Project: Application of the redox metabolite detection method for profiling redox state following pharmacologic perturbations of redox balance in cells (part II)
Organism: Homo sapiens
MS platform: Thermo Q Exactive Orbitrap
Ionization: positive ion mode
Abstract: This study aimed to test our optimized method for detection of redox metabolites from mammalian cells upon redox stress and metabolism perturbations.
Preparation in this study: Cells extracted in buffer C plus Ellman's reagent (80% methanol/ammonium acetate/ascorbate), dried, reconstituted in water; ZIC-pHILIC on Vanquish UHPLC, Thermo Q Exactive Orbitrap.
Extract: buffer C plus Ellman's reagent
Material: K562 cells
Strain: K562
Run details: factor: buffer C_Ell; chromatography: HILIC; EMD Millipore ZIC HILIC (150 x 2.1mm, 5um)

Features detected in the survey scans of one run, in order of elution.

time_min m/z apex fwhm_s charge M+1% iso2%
8.51 234.185 1.5e5 34 - - -
8.51 190.071 1.4e5 13 - - -
8.51 173.055 1.3e5 17 - - -
8.51 128.070 1.2e5 15 - - -
8.51 160.060 1.2e5 11 - - -
8.51 378.942 1.1e5 24 - - -
8.51 325.143 9.8e4 76 - - -
8.51 353.054 9.2e4 11 - - -
8.55 446.053 9.2e5 11 - - -
8.55 144.065 9.2e5 11 - - -
8.55 444.056 9.1e5 11 - - -
8.55 285.046 7.7e5 11 - - -
8.55 179.040 7.6e5 11 - - -
8.55 177.043 7.2e5 11 - - -
8.55 448.050 6.5e5 11 - - -
8.55 342.044 6.5e5 11 - - -
8.55 499.056 6.3e5 11 - - -
8.55 287.043 5.5e5 11 - - -
8.55 501.053 5.5e5 11 - - -
8.55 283.049 5.4e5 11 - - -
8.55 148.060 5.3e5 13 - - -
8.55 719.056 5.1e5 11 - - -
8.55 497.059 4.9e5 11 - - -
8.55 393.050 4.2e5 11 - - -
8.55 264.053 4.1e5 11 - - -
8.55 391.052 4.1e5 11 - - -
8.55 360.139 3.8e5 11 - - -
8.55 707.074 3.7e5 9 - - -
8.55 212.105 3.2e5 13 - - -
8.55 395.046 2.9e5 11 - - -
8.55 191.066 2.8e5 11 - - -
8.55 503.050 2.8e5 9 - - -
8.55 233.026 2.7e5 9 - - -
8.55 257.066 2.6e5 9 - - -
8.55 181.037 2.5e5 11 - - -
8.55 99.044 2.2e5 9 - - -
8.55 389.055 2.1e5 9 - - -
8.55 450.047 2.1e5 11 - - -
8.55 721.054 1.9e5 11 - - -
8.55 126.055 1.8e5 13 - - -
8.55 458.236 1.6e5 9 - - -
8.55 244.117 1.5e5 15 - - -
8.55 329.054 1.2e5 13 - - -
8.55 154.086 9.5e4 15 - - -
8.55 115.957 9.5e4 9 - - -
8.58 292.102 8.1e5 13 - - -
8.58 219.026 7.9e5 9 - - -
8.58 194.084 6.6e5 19 - - -
8.58 286.139 6.5e5 19 - - -
8.58 207.097 6.3e5 15 - - -
8.58 386.145 5.9e5 9 - - -
8.58 230.113 5.5e5 15 - - -
8.58 231.097 5.4e5 19 - - -
8.58 317.181 5.2e5 13 - - -
8.58 245.053 4.8e5 9 - - -
8.58 84.044 4.6e5 13 - - -
8.58 761.586 4.1e5 24 - - -
8.58 142.047 4.1e5 9 - - -
8.58 465.128 3.4e5 9 - - -
8.58 414.177 2.9e5 6 - - -
8.58 304.046 2.8e5 6 - - -
8.58 307.026 2.0e5 9 - - -
8.58 289.040 2.0e5 11 - - -
8.58 433.330 1.9e5 26 - - -
8.58 86.096 1.8e5 13 - - -
8.58 313.175 1.7e5 26 - - -
8.58 328.113 1.7e5 9 - - -
8.58 382.121 1.3e5 13 - - -
8.62 329.218 4.5e5 9 - - -
8.62 430.229 4.5e5 11 - - -
8.62 332.146 4.2e5 9 - - -
8.62 221.063 4.2e5 6 - - -
8.62 193.094 3.7e5 11 - - -
8.62 416.225 3.7e5 9 - - -
8.62 335.093 3.6e5 11 - - -
8.62 390.105 3.4e5 9 - - -
8.62 625.737 3.2e5 32 - - -
8.62 951.040 2.6e5 11 - - -
8.62 248.016 1.8e5 13 - - -
8.62 308.113 9.2e4 4 - - -
8.65 157.074 9.4e5 6 - - -
8.65 138.066 8.8e5 13 - - -
8.65 258.098 8.4e5 13 - - -
8.65 158.165 5.8e5 119 - - -
8.65 196.063 3.8e5 9 - - -
8.69 258.123 9.3e5 13 - - -
8.69 296.065 5.4e5 9 - - -
8.69 259.107 4.3e5 15 - - -
8.72 279.101 3.0e5 6 - - -
8.76 132.058 8.5e5 9 - - -
8.76 104.107 8.4e5 17 - - -
8.76 136.048 7.9e5 13 - - -
8.76 132.044 7.3e5 9 - - -
8.76 612.168 6.5e5 13 - - -
8.80 87.055 8.8e5 15 - - -
8.80 264.142 8.5e5 11 - - -
8.80 131.870 8.0e5 15 - - -
8.80 132.285 6.1e5 17 - - -
8.80 91.771 2.3e5 13 - - -
8.83 87.079 9.4e5 15 - - -
8.83 154.058 7.5e5 17 - - -
8.83 132.049 6.6e5 13 - - -
8.83 75.100 2.9e5 21 - - -
8.90 950.818 7.0e5 13 - - -
8.90 158.165 5.1e5 26 - - -
8.90 518.041 4.5e5 11 - - -
8.90 319.038 4.5e5 9 - - -
8.90 361.164 3.6e5 11 - - -
8.94 83.060 6.9e5 11 - - -
8.94 371.041 4.3e5 17 - - -
8.94 199.180 4.2e5 49 - - -
8.94 950.707 3.6e5 11 - - -
8.94 687.144 3.3e5 13 - - -
8.94 336.086 3.2e5 17 - - -
8.94 343.153 2.3e5 9 - - -
8.98 234.077 8.2e5 6 - - -
8.98 391.101 6.4e5 9 - - -
8.98 162.076 5.6e5 17 - - -
8.98 118.079 5.2e5 13 - - -
8.98 376.127 5.1e5 9 - - -
8.98 183.043 5.1e5 17 - - -
8.98 237.108 4.3e5 11 - - -
8.98 143.995 3.9e5 11 - - -
8.98 299.052 2.1e5 9 - - -
8.98 97.028 1.8e5 15 - - -
9.01 213.098 7.1e5 24 - - -
9.01 112.112 7.0e5 45 - - -
9.01 145.049 6.7e5 11 - - -
9.01 244.165 6.6e5 13 - - -
9.01 248.034 6.2e5 11 - - -
9.01 377.202 6.2e5 11 - - -
9.01 156.070 4.9e5 11 - - -
9.01 760.582 4.2e5 19 - - -
9.01 625.737 4.0e5 15 - - -
9.01 517.120 3.5e5 9 - - -
9.01 524.118 3.1e5 9 - - -
9.01 386.146 2.4e5 9 - - -
9.01 544.173 2.3e5 9 - - -
9.01 210.061 2.1e5 9 - - -
9.05 951.151 5.9e5 11 - - -
9.05 152.047 4.7e5 47 - - -
9.05 338.341 4.4e5 17 - - -
9.05 331.029 3.5e5 9 - - -
9.05 163.060 3.4e5 13 - - -
9.05 135.101 3.4e5 41 - - -
9.05 171.055 3.3e5 11 - - -
9.05 127.039 3.0e5 13 - - -
9.05 88.076 2.7e5 36 - - -
9.05 199.100 2.4e5 11 - - -
9.05 187.126 1.9e5 13 - - -
9.05 279.101 1.8e5 11 - - -
9.08 136.062 9.2e5 24 - - -
9.08 686.096 7.9e5 13 - - -
9.08 950.930 6.2e5 13 - - -
9.08 239.138 5.4e5 41 - - -
9.08 194.084 3.0e5 17 - - -
9.08 158.154 2.5e5 13 - - -
9.12 174.039 9.6e5 39 - - -
9.12 73.789 8.2e5 15 - - -
9.12 524.057 4.6e5 13 - - -
9.12 193.061 4.5e5 11 - - -
9.12 272.171 3.8e5 13 - - -
9.12 470.260 3.7e5 9 - - -
9.12 356.279 3.5e5 41 - - -
9.12 304.161 2.6e5 11 - - -
9.12 420.318 2.4e5 9 - - -
9.12 152.031 2.2e5 11 - - -
9.12 73.901 2.0e5 11 - - -
9.12 251.000 1.8e5 13 - - -
9.15 81.033 9.6e5 11 - - -
9.15 147.066 9.1e5 13 - - -
9.15 789.129 6.6e5 13 - - -
9.15 92.016 5.3e5 13 - - -
9.15 428.036 4.5e5 13 - - -
9.15 418.067 3.9e5 9 - - -
9.15 358.163 3.3e5 11 - - -
9.15 177.123 2.5e5 13 - - -
9.19 147.123 9.4e5 13 - - -
9.19 293.145 5.4e5 11 - - -
9.19 147.063 4.5e5 9 - - -
9.19 112.039 2.9e5 19 - - -
9.19 235.041 2.9e5 9 - - -
9.19 102.074 2.7e5 11 - - -
9.19 177.127 2.2e5 13 - - -
9.23 434.062 8.8e5 11 - - -
9.23 190.118 5.6e5 13 - - -
9.23 647.133 4.7e5 9 - - -
9.23 583.114 2.9e5 19 - - -
9.23 130.066 2.6e5 13 - - -
9.23 126.059 1.6e5 11 - - -
9.26 126.027 9.4e5 11 - - -
9.26 147.084 8.8e5 15 - - -
9.26 147.028 7.6e5 17 - - -
9.26 126.026 7.4e5 11 - - -
9.26 130.057 6.3e5 15 - - -
9.26 130.058 4.4e5 9 - - -
9.26 833.142 3.7e5 15 - - -
9.26 147.090 3.3e5 13 - - -
9.26 132.056 3.2e5 19 - - -
9.26 950.930 3.1e5 9 - - -
9.26 536.164 2.6e5 28 - - -
9.26 125.984 2.4e5 11 - - -
9.26 313.143 2.3e5 19 - - -
9.26 119.085 2.0e5 9 - - -
9.30 758.132 8.8e5 9 1 33 -
9.30 751.093 7.1e5 13 - - -
9.30 143.048 6.9e5 13 - - -
9.30 85.028 6.3e5 34 - - -
9.30 130.010 5.3e5 19 - - -
9.30 383.089 4.9e5 9 - - -
9.30 127.019 4.8e5 11 - - -
9.30 503.061 4.5e5 11 - - -
9.30 458.100 4.3e5 21 - - -
9.30 114.091 4.0e5 51 - - -
9.30 883.146 3.5e5 9 - - -
9.30 167.048 2.6e5 11 - - -
9.30 510.099 1.6e5 9 - - -
9.33 133.055 8.2e5 11 - - -
9.33 159.029 7.6e5 19 - - -
9.33 323.144 6.0e5 15 - - -
9.33 113.023 5.3e5 19 - - -
9.33 126.016 4.5e5 13 - - -
9.33 147.125 4.3e5 11 - - -
9.33 265.114 4.2e5 9 - - -
9.33 516.032 3.6e5 17 - - -
9.33 130.090 3.3e5 9 - - -
9.33 368.082 3.1e5 17 - - -
9.33 351.055 2.5e5 9 - - -
9.33 133.020 2.3e5 9 - - -
9.33 195.122 2.0e5 19 - - -
9.33 115.039 1.9e5 15 - - -
9.33 378.046 1.4e5 9 - - -
9.37 134.058 9.6e5 13 - - -
9.37 708.128 4.9e5 19 - - -
9.37 233.076 3.7e5 11 - - -
9.37 111.008 3.7e5 17 - - -
9.37 301.114 3.0e5 11 - - -
9.37 91.052 2.9e5 9 - - -
9.37 483.108 2.8e5 11 - - -
9.37 172.116 2.2e5 17 - - -
9.37 279.101 1.7e5 19 - - -
9.37 101.016 1.4e5 9 - - -
9.40 171.149 8.2e5 54 - - -
9.40 72.044 7.3e5 13 - - -
9.40 266.086 5.7e5 11 - - -
9.40 133.067 5.1e5 11 - - -
9.40 231.097 3.3e5 13 - - -
9.40 172.060 2.9e5 9 - - -
9.40 157.074 2.7e5 15 - - -
9.40 868.366 2.5e5 15 2 123 -
9.40 176.103 2.5e5 13 - - -
9.40 70.029 2.2e5 11 - - -
9.40 97.028 2.2e5 15 - - -
9.40 258.054 1.8e5 13 - - -
9.40 420.318 1.7e5 17 - - -
9.40 730.108 1.6e5 9 - - -
9.40 194.084 1.6e5 15 - - -
9.40 450.104 1.5e5 9 - - -
9.40 752.094 1.4e5 11 - - -
9.40 111.075 1.4e5 15 - - -
9.40 145.049 1.2e5 9 - - -
9.44 190.071 9.3e5 11 - - -
9.44 273.018 5.9e5 19 - - -
9.44 361.056 5.1e5 15 - - -
9.44 375.040 5.1e5 17 - - -
9.44 551.072 4.1e5 13 - - -
9.44 387.035 3.9e5 6 - - -
9.44 589.282 3.9e5 11 - - -
9.44 395.024 3.7e5 9 - - -
9.44 263.087 3.1e5 11 - - -
9.44 361.171 3.1e5 11 - - -
9.44 274.103 2.6e5 13 - - -
9.44 465.015 2.4e5 13 - - -
9.44 500.054 2.4e5 15 - - -
9.44 449.050 2.3e5 17 - - -
9.44 210.087 2.2e5 11 - - -
9.44 133.073 2.2e5 9 - - -
9.44 119.089 2.1e5 15 - - -
9.44 544.173 2.0e5 11 - - -
9.44 270.054 1.9e5 11 - - -
9.44 493.110 1.8e5 13 - - -
9.44 256.012 1.7e5 15 - - -
9.44 400.028 1.7e5 11 - - -
9.44 199.169 1.7e5 11 - - -
9.44 100.076 1.6e5 11 - - -
9.44 419.188 1.4e5 9 - - -
9.44 334.196 1.4e5 9 - - -
9.44 462.145 1.4e5 9 - - -
9.44 161.128 1.3e5 15 - - -
9.44 83.270 1.3e5 15 - - -
9.44 316.059 1.1e5 9 - - -
9.47 567.049 7.2e5 17 - - -
9.47 375.052 6.7e5 9 - - -
9.47 263.073 5.2e5 9 - - -
9.47 391.018 5.0e5 19 - - -
9.47 383.038 4.1e5 9 - - -
9.47 284.028 3.8e5 13 - - -
9.47 276.998 3.2e5 9 - - -
9.47 378.083 2.8e5 15 - - -
9.47 144.065 2.6e5 19 - - -
9.47 372.044 2.3e5 11 - - -
9.47 255.058 2.0e5 9 - - -
9.47 101.060 2.0e5 11 - - -
9.47 194.117 2.0e5 11 - - -
9.47 398.020 1.9e5 9 - - -
9.47 120.044 1.6e5 9 - - -
9.47 420.015 1.6e5 9 - - -
9.47 449.037 1.5e5 11 - - -
9.47 171.138 1.4e5 11 - - -
9.47 214.986 1.4e5 11 - - -
9.47 228.111 1.4e5 9 - - -
9.47 158.154 1.4e5 11 - - -
9.47 159.117 1.2e5 9 - - -
9.47 175.119 1.2e5 9 - - -
9.47 308.068 6.2e4 9 - - -
9.51 333.176 9.1e5 11 - - -
9.51 162.076 6.8e5 13 - - -
9.51 391.193 3.9e5 11 - - -
9.51 277.199 3.3e5 21 - - -
9.51 267.097 3.3e5 9 - - -
9.51 365.104 3.2e5 9 - - -
9.51 144.982 2.9e5 36 - - -
9.51 371.041 2.9e5 9 - - -
9.51 480.082 2.7e5 9 - - -
9.51 219.097 2.5e5 9 - - -
9.51 266.123 2.4e5 9 - - -
9.51 281.061 2.4e5 17 - - -
9.51 118.079 2.1e5 17 - - -
9.51 227.102 2.1e5 11 - - -
9.51 309.128 1.7e5 11 - - -
9.51 178.071 1.4e5 9 - - -
9.51 308.097 5.6e4 6 - - -
9.55 202.180 6.3e5 47 - - -
9.55 190.107 3.8e5 36 - - -
9.55 665.163 1.9e5 11 - - -
9.55 279.158 1.2e5 9 - - -
9.58 147.168 5.5e5 34 - - -
9.58 363.186 4.3e5 6 - - -
9.58 112.112 3.5e5 11 - - -
9.62 242.076 7.7e5 15 - - -
9.62 353.122 4.6e5 6 - - -
9.65 184.415 3.6e5 9 - - -
9.69 184.051 8.0e5 13 - - -
9.69 91.784 4.3e5 13 - - -
9.69 158.165 3.4e5 15 - - -
9.76 148.065 8.6e5 9 - - -
9.76 71.073 6.3e5 13 - - -
9.76 184.027 5.8e5 9 - - -
9.76 335.090 4.2e5 11 - - -
9.80 871.198 9.0e5 9 - - -
9.87 76.459 4.6e5 13 - - -
9.87 405.197 3.2e5 9 - - -
9.87 76.457 3.0e5 13 - - -
9.87 345.105 2.8e5 9 - - -
9.87 88.076 2.6e5 113 - - -
9.87 355.067 2.2e5 11 - - -
9.87 123.040 1.8e5 50 - - -
9.87 71.571 1.3e5 11 - - -
9.90 505.099 9.4e5 13 - - -
9.90 505.118 3.8e5 11 - - -
9.90 280.102 3.6e5 9 - - -
9.90 184.049 2.9e5 11 - - -
9.90 442.036 2.3e5 11 - - -
9.90 664.115 1.4e5 21 - - -
9.94 376.026 9.4e5 15 - - -
9.94 274.068 6.3e5 11 - - -
9.94 110.071 5.5e5 15 - - -
9.94 116.070 4.0e5 39 - - -
9.94 272.999 3.3e5 13 - - -
9.94 430.037 3.0e5 15 - - -
9.94 390.107 2.4e5 11 - - -
9.94 475.094 2.4e5 17 - - -
9.94 126.266 2.0e5 13 - - -
9.97 760.583 3.4e5 45 - - -
9.97 170.092 2.3e5 41 - - -
9.97 271.103 1.5e5 11 - - -
9.97 171.138 1.5e5 532 - - -
10.01 843.129 9.4e5 9 - - -
10.01 149.023 5.1e5 530 - - -
10.01 716.154 3.5e5 11 - - -
10.01 127.061 2.3e5 15 - - -
10.01 161.096 1.8e5 11 - - -
10.01 250.092 1.2e5 26 - - -
10.01 226.180 1.1e5 9 - - -
10.05 448.047 8.0e5 13 - - -
10.05 677.130 5.2e5 9 - - -
10.05 361.051 4.0e5 13 - - -
10.05 310.112 3.9e5 17 - - -
10.05 110.035 2.9e5 13 - - -
10.05 195.122 2.9e5 176 - - -
10.05 544.121 2.4e5 11 - - -
10.05 97.028 1.8e5 11 - - -
10.05 322.043 1.8e5 9 - - -
10.05 79.566 1.1e5 9 - - -
10.08 639.071 6.1e5 13 - - -
10.08 927.140 3.7e5 11 - - -
10.08 275.052 3.1e5 11 - - -
10.08 572.087 2.6e5 9 - - -
10.08 321.053 1.2e5 9 - - -
10.12 234.024 8.0e5 22 - - -
